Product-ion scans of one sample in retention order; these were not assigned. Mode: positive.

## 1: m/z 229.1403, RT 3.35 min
mz:229.1413; height:100 / mz:121.0070; height:14 / mz:151.0419; height:12 / mz:163.0182; height:11 / mz:105.0367; height:9 / mz:145.0036; height:8 / mz:98.9728; height:7 / mz:106.0634; height:6 / mz:97.9713; height:6 / mz:184.1050; height:5
mz:167.9714; height:4 / mz:168.0739; height:4

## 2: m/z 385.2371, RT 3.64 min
mz:205.1310; height:100 / mz:206.1395; height:14 / mz:178.1196; height:12 / mz:179.1173; height:10 / mz:183.1474; height:7 / mz:156.1305; height:6 / mz:289.1060; height:6 / mz:340.1898; height:5

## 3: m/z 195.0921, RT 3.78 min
mz:195.0918; height:100 / mz:193.1620; height:10 / mz:107.0797; height:7 / mz:151.0739; height:7 / mz:138.0989; height:7 / mz:93.9853; height:7 / mz:177.1282; height:6 / mz:178.0647; height:5

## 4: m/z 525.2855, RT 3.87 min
mz:525.2864; height:100 / mz:333.1744; height:10 / mz:95.0876; height:8 / mz:256.1353; height:8 / mz:322.8182; height:5

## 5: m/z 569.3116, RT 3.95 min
mz:569.3154; height:100 / mz:413.2695; height:10 / mz:476.9249; height:4

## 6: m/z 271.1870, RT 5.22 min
mz:271.1883; height:100 / mz:169.0815; height:9 / mz:189.1618; height:8 / mz:269.1759; height:8 / mz:246.0643; height:6 / mz:253.0862; height:6 / mz:209.7863; height:6 / mz:262.1161; height:6 / mz:147.0656; height:6 / mz:184.0959; height:6
mz:155.0851; height:5 / mz:158.1600; height:5 / mz:227.1084; height:5 / mz:253.1376; height:5

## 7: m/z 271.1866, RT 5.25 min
mz:271.1884; height:100 / mz:158.1525; height:5 / mz:166.0409; height:5 / mz:171.9666; height:5 / mz:254.2148; height:4 / mz:134.0325; height:4 / mz:133.1022; height:4 / mz:67.8822; height:4 / mz:241.0820; height:4 / mz:256.1165; height:4
mz:183.9867; height:4 / mz:153.0958; height:4 / mz:138.1361; height:4 / mz:121.1031; height:4

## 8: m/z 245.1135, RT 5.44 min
mz:226.1807; height:100 / mz:227.1829; height:32 / mz:245.1141; height:22 / mz:208.1703; height:21 / mz:180.1765; height:19 / mz:243.1389; height:11 / mz:105.0686; height:10 / mz:243.2115; height:10 / mz:181.1609; height:10 / mz:225.0833; height:9
mz:228.0739; height:8 / mz:228.1713; height:8 / mz:145.0105; height:8 / mz:209.1500; height:8

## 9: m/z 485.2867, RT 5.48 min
mz:466.3152; height:100 / mz:412.2839; height:96 / mz:448.3043; height:53 / mz:337.2549; height:47 / mz:375.1018; height:42 / mz:467.3174; height:40 / mz:261.1046; height:38 / mz:275.1036; height:36 / mz:413.2751; height:36 / mz:249.1449; height:30
mz:372.6960; height:30 / mz:145.1013; height:29 / mz:449.2934; height:29 / mz:470.2881; height:28

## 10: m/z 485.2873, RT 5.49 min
mz:412.2802; height:100 / mz:430.2909; height:94 / mz:466.3166; height:74 / mz:337.2544; height:66 / mz:413.2653; height:55 / mz:263.1591; height:52 / mz:320.2438; height:52 / mz:227.1468; height:46 / mz:225.1689; height:44 / mz:393.1011; height:43
mz:414.2775; height:42 / mz:470.2836; height:42 / mz:448.3025; height:41 / mz:467.3183; height:40

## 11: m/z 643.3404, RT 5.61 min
mz:333.1674; height:100 / mz:337.1040; height:22 / mz:334.1705; height:19 / mz:335.1818; height:16 / mz:221.1294; height:8 / mz:641.3445; height:8 / mz:237.1183; height:8 / mz:331.1525; height:7 / mz:504.2488; height:6 / mz:311.1910; height:6
mz:329.1927; height:6 / mz:468.3340; height:5 / mz:412.2800; height:5

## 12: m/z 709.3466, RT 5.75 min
mz:653.2870; height:100 / mz:597.2280; height:89 / mz:393.1111; height:70 / mz:709.3483; height:61 / mz:357.0894; height:59 / mz:375.1013; height:58 / mz:483.2030; height:53 / mz:505.1419; height:44 / mz:297.1008; height:42 / mz:541.1621; height:39
mz:149.0580; height:37 / mz:413.1526; height:36 / mz:484.2095; height:34 / mz:542.1678; height:32

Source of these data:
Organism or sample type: Tunicata
Instrument: Bruker Maxis qTOF
Preparation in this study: Tunicate extracts analysed on a Bruker Maxis qTOF mass spectrometer.
Sample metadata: material: tunicate extract; method: Bruker Maxis qTOF; setting: South Africa marine collection
Data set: South African Tunicate Collection
